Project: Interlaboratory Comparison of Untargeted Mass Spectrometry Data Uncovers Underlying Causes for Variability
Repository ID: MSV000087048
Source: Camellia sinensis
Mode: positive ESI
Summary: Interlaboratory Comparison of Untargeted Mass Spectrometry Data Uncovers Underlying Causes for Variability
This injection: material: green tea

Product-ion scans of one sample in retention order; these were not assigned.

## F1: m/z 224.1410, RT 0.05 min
Large: 93.0697, 121.0653, 165.0547
Small: 77.0389, 79.0548, 94.0734, 97.9669, 101.9503, 119.0500, 137.9668, 147.0410, 166.0593, 167.9117, 182.9621

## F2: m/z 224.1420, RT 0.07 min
Large: 93.0702, 121.0652, 165.0549
Small: 58.0670, 60.0797, 79.0548, 91.0556, 97.9676, 101.9504, 119.0500, 121.1036, 137.9617, 138.9733, 141.9620, 145.9276, 149.0211, 149.9034, 165.9130, 166.0578, 167.0609, 167.9151, 186.9597

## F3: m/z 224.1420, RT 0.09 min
Large: 93.0698, 121.0653, 165.0555
Small: 60.0813, 79.0538, 94.0716, 97.9706, 101.9501, 119.0522, 122.0670, 137.9638, 138.9715, 141.9311, 141.9598, 153.9164, 165.9133, 166.0585, 167.9143, 182.9675, 190.9305

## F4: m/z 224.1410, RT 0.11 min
Large: 93.0705, 121.0659, 165.0556
Small: 58.0665, 60.0806, 79.0547, 91.0570, 94.0738, 97.9706, 101.9511, 119.0504, 122.0661, 138.9738, 141.9361, 165.9118, 166.0538, 166.0622, 167.9108, 182.9614, 190.9306

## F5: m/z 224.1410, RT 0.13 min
Large: 93.0704, 121.0655, 165.0549
Small: 58.0655, 60.0810, 79.0547, 91.0566, 97.9695, 101.9501, 113.9651, 119.0504, 122.0691, 137.9690, 138.9693, 141.9352, 141.9573, 149.9080, 164.9005, 166.0575, 167.9164, 182.9586, 190.9362

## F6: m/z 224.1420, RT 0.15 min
Large: 93.0706, 121.0642, 165.0552
Small: 58.0663, 60.0820, 79.0543, 94.0723, 97.9703, 101.9519, 119.0498, 122.0679, 166.0589, 167.9162, 182.9620, 190.9310

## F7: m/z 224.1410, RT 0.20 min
Large: 93.0704, 121.0651, 165.0558
Small: 58.0651, 60.0809, 79.0540, 91.0609, 94.0763, 97.9690, 101.9505, 113.9656, 119.0508, 122.0673, 137.9666, 138.9721, 141.9357, 141.9605, 166.0600, 167.9125

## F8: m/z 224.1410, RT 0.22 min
Large: 93.0706, 121.0651, 165.0551
Small: 58.0645, 60.0804, 77.0393, 79.0553, 91.0515, 94.0749, 97.9692, 101.9496, 113.9646, 119.0512, 122.0701, 137.9631, 141.9355, 141.9594, 153.9099, 165.9131, 166.0580, 167.9089, 182.9627

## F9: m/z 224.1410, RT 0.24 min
Large: 93.0706, 121.0653, 165.0549
Small: 58.0644, 60.0798, 79.0562, 91.0569, 97.9692, 101.9504, 119.0533, 138.9715, 141.9354, 141.9596, 153.9120, 165.9109, 166.0581, 167.9126

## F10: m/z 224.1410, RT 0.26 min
Large: 93.0702, 121.0656, 165.0555
Small: 60.0806, 79.0540, 94.0726, 97.9683, 101.9504, 113.9645, 119.0474, 141.9356, 141.9593, 166.0596, 167.9183, 168.9502

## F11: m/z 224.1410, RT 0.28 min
Large: 93.0703, 165.0554
Small: 58.0658, 60.0812, 79.0559, 97.9692, 101.9508, 119.0489, 121.0646, 137.9662, 138.9729, 141.9597, 145.9306, 166.0567, 167.9112, 182.9652

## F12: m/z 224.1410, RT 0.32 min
Large: 93.0697, 121.0654, 165.0551
Small: 58.0660, 60.0798, 79.0507, 79.0576, 94.0746, 97.9683, 101.9504, 113.9643, 119.0486, 122.0662, 137.9656, 141.9385, 141.9615, 166.0571, 167.9110

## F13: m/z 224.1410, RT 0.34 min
Large: 93.0708, 121.0662, 165.0552
Small: 58.0660, 60.0811, 79.0544, 91.0548, 94.0764, 97.9702, 101.9510, 119.0480, 122.0688, 137.9637, 138.9730, 139.9740, 141.9358, 141.9616, 142.9750, 145.9289, 166.0570, 167.9130, 168.9496, 182.9616, 190.9359

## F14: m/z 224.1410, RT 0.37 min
Large: 93.0705, 121.0652, 165.0556
Small: 58.0654, 60.0801, 79.0558, 94.0740, 97.9676, 119.0533, 120.9540, 138.9718, 141.9597, 144.9383, 146.9966, 148.0003, 148.9504, 148.9952, 161.9827, 163.9804, 165.9534, 166.0571, 166.9609, 168.9565, 182.9054, 182.9635, 183.9612, 184.9618, 205.9098

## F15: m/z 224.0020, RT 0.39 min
Large: 93.0700, 121.0658, 165.0558, 182.9634, 183.9635, 184.9602
Small: 58.0646, 79.0550, 91.0557, 94.0721, 108.9602, 119.0510, 122.0652, 126.9739, 138.9107, 138.9726, 139.9757, 140.9669, 141.9658, 146.9967, 154.9681, 166.0602, 166.9505, 182.9028, 185.9615, 186.9578, 200.9754, 202.9750

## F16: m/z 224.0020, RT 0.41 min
Large: 93.0704, 121.0647, 165.0551
Small: 58.0678, 79.0548, 90.9764, 91.0524, 94.0726, 97.9684, 101.9504, 119.0473, 120.9545, 122.0721, 138.9137, 138.9654, 145.9362, 164.0446, 166.0587, 179.1246, 182.9022, 182.9639, 183.9623

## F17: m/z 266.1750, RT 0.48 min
Large: 230.1021, 248.1133
Small: 86.0610, 87.0444, 97.0292, 98.0603, 104.0716, 116.0710, 128.0714, 164.0702, 182.0822, 194.0819, 212.0922, 231.1055, 249.1163

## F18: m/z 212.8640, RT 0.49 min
Large: 84.0812, 97.0281, 112.0772, 122.0606, 140.0710, 143.0575, 168.0659, 170.0802, 198.1140
Small: 98.0588, 110.0602, 112.0381, 116.0665, 123.0351, 124.0385, 124.0796, 126.0509, 150.0576, 152.0697, 154.0832, 156.0648, 156.1022, 168.1008, 169.0536, 169.0704, 171.0751, 186.0799, 186.1131

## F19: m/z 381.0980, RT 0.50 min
Large: 201.0158, 219.0274
Small: 349.1270

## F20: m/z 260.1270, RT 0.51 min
Large: 116.0708, 118.0865, 128.0712, 198.1128, 214.1077, 216.1234, 232.1184, 242.1022, 244.1182
Small: 70.0653, 72.0811, 84.0809, 97.0300, 114.0924, 127.0399, 130.0869, 143.0581, 144.1033, 145.0497, 150.0906, 161.0697, 180.1018, 196.0972, 217.1257, 233.1210, 234.1340, 243.1054, 245.1198

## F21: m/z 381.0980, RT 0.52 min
Large: 201.0164, 201.9567, 219.0273, 297.1087

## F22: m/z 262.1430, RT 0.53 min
Large: 118.0866, 198.1126, 216.1233, 244.1177, 248.1131
Small: 72.0807, 84.0813, 85.0296, 97.0292, 102.0919, 114.0910, 116.0709, 127.0396, 130.0869, 143.0577, 145.0488, 150.0924, 154.0857, 161.0695, 180.1017, 182.0825, 194.0810, 196.0974, 199.1161, 217.1264, 230.1022, 234.1347, 245.1210

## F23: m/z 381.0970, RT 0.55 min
Large: 150.9516, 201.0163, 217.9700, 219.0264, 244.9567, 262.9690, 288.9462
Small: 216.9628

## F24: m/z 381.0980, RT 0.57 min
Large: 150.9508, 201.0166, 216.9604, 217.9714, 219.0274, 228.9642, 244.9575, 262.9684, 288.9448
Small: 148.9583, 172.9733, 210.9566, 242.9659, 286.9511, 306.9575

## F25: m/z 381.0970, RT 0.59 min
Large: 150.9510, 201.0181, 216.9609, 217.9707, 219.0264, 244.9561, 262.9675, 288.9446
Small: 171.9645, 172.9726, 200.0447, 201.9573, 215.9735, 216.0811, 216.9794, 218.9678, 219.0458, 228.9611, 242.9618, 252.8305, 260.9743, 306.9597

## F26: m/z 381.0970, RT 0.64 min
Large: 150.9521, 201.0182, 201.9541, 217.9701, 244.9567, 262.9697, 288.9626
Small: 171.9789, 172.9732, 189.9622, 191.9559, 199.9754, 203.0136, 210.9545, 215.9709, 216.9655, 216.9839, 218.9681, 219.0196, 226.9868, 228.9698, 252.8227, 263.9784, 302.0180, 302.9545, 303.8085, 305.9650, 306.9665

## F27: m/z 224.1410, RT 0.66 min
Large: 93.0700, 121.0652, 165.0546
Small: 58.0667, 79.0542, 91.0526, 146.9966, 148.9565, 150.9519, 166.0600

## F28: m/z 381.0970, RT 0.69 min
Large: 139.9558, 150.9517, 201.0189, 201.9573, 217.9715, 237.0020, 244.9545, 262.9576, 323.1330, 337.0844, 345.1440, 364.1235
Small: 171.8972, 171.9858, 182.9617, 200.1325, 216.9716, 217.0228, 219.0228, 225.0061, 260.9907, 265.0013, 286.9778, 288.9612, 293.9992, 297.1082, 298.1615, 317.1449

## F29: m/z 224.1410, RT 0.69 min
Large: 93.0705, 121.0654, 146.9966, 165.0553
Small: 58.0661, 60.0820, 79.0552, 84.0430, 87.0454, 94.0759, 97.0313, 119.0019, 119.0450, 130.0550, 133.9494, 136.0773, 137.0708, 138.0540, 147.9986, 148.9557, 148.9969, 150.9520, 163.0886, 166.0591, 178.9482, 183.9497, 191.0819, 210.0849

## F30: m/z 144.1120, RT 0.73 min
Large: 70.0651, 84.0814
Small: 69.0708, 85.0853, 96.9611, 98.0974, 105.9805, 114.9873, 119.0500

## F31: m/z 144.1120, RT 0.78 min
Large: 84.0812, 98.0608
Small: 70.0654, 79.0203, 84.9597, 85.0844, 88.0400, 96.9622, 97.9723, 98.0968, 102.0132, 103.9579, 105.9782, 114.9859, 134.9209

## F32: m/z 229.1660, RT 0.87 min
Large: 98.0585, 142.0861, 150.9517, 152.9474
Small: 86.0605, 86.0971, 97.0292, 109.0289, 110.9780, 113.9649, 127.0392, 128.1062, 132.9419, 134.9350, 134.9505, 139.0031, 148.9094, 151.9497, 169.9084, 180.9415, 182.0795, 189.9365, 191.9382, 191.9547, 194.0806, 210.9565, 212.0929, 212.1282

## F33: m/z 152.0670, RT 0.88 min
Large: 72.9375, 110.0364, 113.9636, 135.0305
Small: 109.0536, 111.9690, 113.9404, 136.0157, 136.0355, 136.0757

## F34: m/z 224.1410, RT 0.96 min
Large: 93.0697, 121.0649, 165.0549
Small: 58.0634, 60.0791, 77.0377, 79.0539, 91.0548, 94.0728, 97.9701, 101.9487, 119.0479, 138.9716, 141.9355, 141.9583, 142.9452, 143.9556, 146.9946, 148.9554, 166.0566, 167.0129, 182.0787, 182.9615, 185.0028, 196.0302, 208.0618, 209.0869, 210.0324

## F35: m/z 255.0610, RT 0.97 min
Large: 127.9809, 134.9562, 178.9464, 179.9631
Small: 86.0951, 97.9698, 101.9537, 104.9643, 129.1034, 132.9594, 135.9593, 136.9316, 137.9638, 141.9325, 159.9812, 162.9761, 168.0030, 169.0520, 172.9534, 176.9485, 180.9426, 180.9686, 185.9267, 213.9755, 215.9709, 216.9787, 227.0558, 239.0777

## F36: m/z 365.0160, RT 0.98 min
Large: 150.9511, 164.9668, 170.9763, 184.9790, 185.0400, 187.0068, 195.9857, 203.0530, 220.9940, 241.9904, 258.9878, 286.9856
Small: 79.0204, 142.9768, 160.9550, 163.9566, 169.9678, 181.0185, 184.0058, 185.0522, 196.9908, 199.9366, 207.9892, 241.9783, 244.9542, 252.0414, 281.9899, 303.0190

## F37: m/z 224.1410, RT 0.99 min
Large: 93.0692, 121.0652, 165.0547
Small: 60.0811, 79.0537, 84.0815, 91.0544, 94.0731, 97.9688, 101.9485, 113.9633, 114.0357, 119.0488, 133.9475, 134.0603, 134.9568, 141.9596, 146.9970, 148.9552, 155.0460, 166.0600, 167.0658, 177.0540, 182.9624, 183.0018, 185.9806, 208.0591, 209.0901

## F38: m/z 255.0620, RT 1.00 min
Large: 134.9572, 178.9460, 179.9630, 195.1125
Small: 127.9785, 129.1036, 132.9638, 133.9493, 136.9318, 136.9531, 137.9676, 150.9545, 166.1395, 167.1158, 168.0658, 170.9718, 171.0006, 172.9543, 176.9520, 194.1288, 196.1168, 196.1280, 197.9001, 214.9453, 215.9723, 216.9724, 225.0982, 237.1379

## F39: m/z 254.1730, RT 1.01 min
Large: 195.1133
Small: 134.9564, 167.1187, 178.9463, 179.9641, 194.1291, 196.1154, 237.1340

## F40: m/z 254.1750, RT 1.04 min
Large: 195.1134
Small: 134.9555, 167.1196, 178.9457, 194.1290, 196.1162, 237.1348

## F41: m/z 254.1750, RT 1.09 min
Large: 134.9565, 178.9461, 195.1136
Small: 70.0663, 101.9505, 135.9582, 136.9333, 167.1181, 176.9552, 179.9625, 180.0327, 194.1289, 196.0881, 196.1128, 215.9668, 237.1361

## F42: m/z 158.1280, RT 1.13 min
Large: 84.0812
Small: 85.0836, 86.0040, 96.9618, 97.9952, 107.0002, 116.0056

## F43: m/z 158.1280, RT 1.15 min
Large: 84.0811
Small: 76.9981, 85.0828, 86.0042, 96.9603, 97.9687, 97.9941, 107.0011, 116.0060, 117.0043, 117.9361

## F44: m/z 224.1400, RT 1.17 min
Large: 93.0706, 121.0657, 165.0559, 178.0759
Small: 58.0643, 60.0806, 79.0544, 91.0549, 97.9684, 119.0515, 122.0681, 132.0817, 142.9466, 146.9999, 149.0575, 161.0488, 166.0577, 167.0705, 177.0560, 179.0737, 179.0887, 180.0732, 182.0848, 205.0550, 209.0780

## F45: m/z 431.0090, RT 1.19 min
Large: 154.9807, 170.9760, 187.0063, 198.9698, 226.9885, 230.9949, 266.9960, 278.9564, 310.9833
Small: 127.0395, 153.9707, 168.9164, 172.9877, 182.9967, 185.9221, 197.9586, 199.9352, 199.9747, 200.9686, 213.0195, 213.9913, 239.0006, 243.0034, 245.1049, 256.9747, 268.0013, 299.0219, 336.9607

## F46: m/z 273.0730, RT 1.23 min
Large: 133.9480, 195.9373, 195.9520, 227.0519, 241.0322, 255.0478
Small: 122.9770, 138.0574, 150.9489, 150.9703, 153.9715, 164.9681, 165.9389, 169.0108, 169.9666, 170.9716, 179.9390, 179.9574, 182.9954, 194.9592, 197.9604, 198.9673, 201.0372, 228.0558, 230.9760, 244.9566, 256.0506, 258.9727

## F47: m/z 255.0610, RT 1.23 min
Large: 134.9569, 178.9470, 195.1136, 196.0967, 197.1304, 211.0774
Small: 136.9322, 137.0813, 142.9820, 149.0551, 153.0534, 154.9890, 159.9795, 169.0176, 169.1002, 169.9688, 179.9642, 188.9813, 193.0951, 196.1189, 197.0621, 197.9666, 207.9681, 210.0766, 238.1227, 239.0580, 239.0766, 240.0901

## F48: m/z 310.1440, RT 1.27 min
Large: 120.0806, 132.0812, 166.0873, 178.0867, 264.1227, 292.1173
Small: 85.0286, 97.0292, 121.0847, 127.0394, 143.0578, 144.0824, 145.0535, 156.0793, 161.0689, 162.0909, 167.0900, 179.0882, 186.0956, 198.0929, 210.0912, 228.0995, 244.0978, 246.1118, 247.1159, 265.1261, 282.1329, 293.1189

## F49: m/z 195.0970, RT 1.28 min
Large: 133.9484, 138.0675, 163.0869
Small: 71.9523, 72.9384, 110.0731, 113.9398, 113.9648, 114.9479, 115.9379, 118.9250, 121.0759, 133.0736, 134.9565, 135.0442, 135.0936, 136.9335, 139.0687, 145.0721, 151.0876, 155.9730, 181.0968

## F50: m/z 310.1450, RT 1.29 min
Large: 120.0813, 132.0811, 166.0867, 178.0863, 264.1228, 292.1181
Small: 85.0289, 97.0292, 121.0853, 127.0394, 131.0501, 136.0766, 143.0576, 144.0704, 144.0817, 161.0685, 162.0921, 167.0896, 168.0837, 179.0895, 182.0811, 198.0921, 244.0957, 246.1129, 247.1181, 265.1255, 282.1335, 293.1202

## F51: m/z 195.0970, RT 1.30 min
Large: 113.9647, 133.9486, 138.0664, 163.0872
Small: 72.9365, 105.0353, 109.0775, 110.0714, 110.9755, 113.9376, 114.9485, 118.9247, 121.0760, 123.0461, 133.0300, 133.0770, 134.9567, 135.0433, 135.0918, 136.0469, 136.9304, 139.0691, 149.0244, 151.0381, 151.0865, 170.9170, 181.0971
